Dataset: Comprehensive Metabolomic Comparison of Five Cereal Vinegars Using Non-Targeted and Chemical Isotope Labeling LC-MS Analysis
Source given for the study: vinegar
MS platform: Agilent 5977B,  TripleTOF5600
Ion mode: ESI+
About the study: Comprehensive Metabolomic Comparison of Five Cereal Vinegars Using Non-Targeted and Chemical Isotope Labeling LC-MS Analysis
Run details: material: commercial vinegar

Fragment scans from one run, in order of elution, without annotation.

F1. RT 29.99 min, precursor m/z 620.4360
Dominant [above 50% of base peak]:
147.1008 603.4088 620.4434
Intermediate [15-50%]:
227.1269 271.1519 321.2458 437.3302 603.4258
Minor [below 15%]:
183.1099 277.2077 337.1847

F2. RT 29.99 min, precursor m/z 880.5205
Dominant [above 50% of base peak]:
880.5258
Intermediate [15-50%]:
845.4727 845.4991
Minor [below 15%]:
177.1061 249.1331 327.1844 405.2238 845.5189

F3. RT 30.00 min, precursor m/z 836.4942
Dominant [above 50% of base peak]:
801.4709 836.4832
Intermediate [15-50%]:
697.4067 801.4297
Minor [below 15%]:
89.0587 105.0733 133.0790 133.0895 327.1741 351.1729 801.4484

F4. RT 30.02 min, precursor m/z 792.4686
Dominant [above 50% of base peak]:
757.4337 792.4767
Intermediate [15-50%]:
653.3610
Minor [below 15%]:
177.1071 405.2062 757.4055

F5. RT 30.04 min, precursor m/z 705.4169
Dominant [above 50% of base peak]:
670.3745
Intermediate [15-50%]:
406.2273 566.3301
Minor [below 15%]:
133.0856 177.1163 327.1653 670.3440

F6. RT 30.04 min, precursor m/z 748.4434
Dominant [above 50% of base peak]:
713.4030 748.4379
Intermediate [15-50%]:
405.2142 519.2844 609.3333 713.4343
Minor [below 15%]:
89.0600 105.0662 133.0839 177.1108 275.1427 327.1666 475.2427 609.3676

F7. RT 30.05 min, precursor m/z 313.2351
Dominant [above 50% of base peak]:
75.0463 127.8876 209.0468
Intermediate [15-50%]:
57.0749 91.0546 91.0607 149.0216

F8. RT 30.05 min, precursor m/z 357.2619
Dominant [above 50% of base peak]:
87.0452 357.2622
Intermediate [15-50%]:
115.0378 252.9620
Minor [below 15%]:
57.0787

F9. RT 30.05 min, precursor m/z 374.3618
Dominant [above 50% of base peak]:
374.3618
Intermediate [15-50%]:
266.9920 269.9914 358.0628
Minor [below 15%]:
73.0450 75.0478 132.1053 150.1136 222.9416 251.9646 268.0030 268.9973 284.0602

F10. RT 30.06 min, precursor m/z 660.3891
Dominant [above 50% of base peak]:
625.3488
Minor [below 15%]:
405.2126 521.2640

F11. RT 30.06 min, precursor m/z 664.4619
Dominant [above 50% of base peak]:
647.4294 664.4628
Intermediate [15-50%]:
147.1008 233.1913 315.1767 647.4455
Minor [below 15%]:
73.0667 89.0604 427.3067 647.4697

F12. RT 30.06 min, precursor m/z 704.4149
Dominant [above 50% of base peak]:
405.2262 565.2975 669.3984
Intermediate [15-50%]:
327.1667 704.4189
Minor [below 15%]:
105.0670 669.3679
